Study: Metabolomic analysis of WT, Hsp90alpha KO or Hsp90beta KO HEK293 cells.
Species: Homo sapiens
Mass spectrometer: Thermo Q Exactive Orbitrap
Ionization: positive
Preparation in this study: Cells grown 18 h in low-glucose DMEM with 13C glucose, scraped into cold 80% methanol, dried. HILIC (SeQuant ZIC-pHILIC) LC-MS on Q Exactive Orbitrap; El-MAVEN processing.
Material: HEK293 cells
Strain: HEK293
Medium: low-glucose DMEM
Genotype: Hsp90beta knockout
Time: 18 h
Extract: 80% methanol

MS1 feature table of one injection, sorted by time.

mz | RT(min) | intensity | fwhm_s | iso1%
293.053 | 9.52 | 7.5e4 | 6 | -
356.077 | 9.52 | 7.0e4 | 9 | -
221.018 | 9.52 | 5.4e4 | 9 | -
230.045 | 9.52 | 5.2e4 | 15 | -
202.122 | 9.52 | 5.1e4 | 84 | -
135.055 | 9.52 | 4.9e4 | 147 | -
172.152 | 9.52 | 4.9e4 | 56 | -
411.161 | 9.54 | 3.8e5 | 9 | 14
307.110 | 9.54 | 2.3e5 | 7 | -
213.098 | 9.54 | 1.4e5 | 15 | -
537.194 | 9.54 | 1.1e5 | 7 | -
668.264 | 9.54 | 8.9e4 | 6 | -
253.060 | 9.54 | 7.9e4 | 13 | -
128.143 | 9.54 | 5.5e4 | 57 | -
138.055 | 9.54 | 5.4e4 | 56 | -
271.060 | 9.54 | 2.8e4 | 7 | -
515.212 | 9.56 | 1.9e5 | 8 | -
673.299 | 9.56 | 1.6e5 | 6 | -
271.071 | 9.56 | 1.6e5 | 13 | -
438.178 | 9.56 | 1.3e5 | 6 | -
804.367 | 9.56 | 1.0e5 | 7 | -
406.204 | 9.56 | 1.0e5 | 12 | -
432.161 | 9.56 | 9.3e4 | 6 | -
255.093 | 9.56 | 8.0e4 | 15 | -
361.114 | 9.56 | 6.1e4 | 13 | -
126.128 | 9.56 | 5.1e4 | 68 | -
392.189 | 9.58 | 1.5e5 | 8 | -
485.757 | 9.58 | 7.8e4 | 11 | -
714.952 | 9.58 | 6.3e4 | 9 | -
782.386 | 9.60 | 1.2e5 | 7 | -
715.121 | 9.60 | 1.2e5 | 11 | -
610.283 | 9.60 | 4.2e4 | 6 | -
72.055 | 9.62 | 2.2e5 | 8 | -
135.084 | 9.62 | 1.4e5 | 11 | -
170.096 | 9.62 | 9.6e4 | 26 | -
137.071 | 9.62 | 8.3e4 | 64 | -
199.833 | 9.62 | 4.6e4 | 5 | -
87.079 | 9.64 | 2.6e5 | 11 | -
810.406 | 9.64 | 1.6e5 | 13 | -
798.914 | 9.64 | 1.5e5 | 10 | -
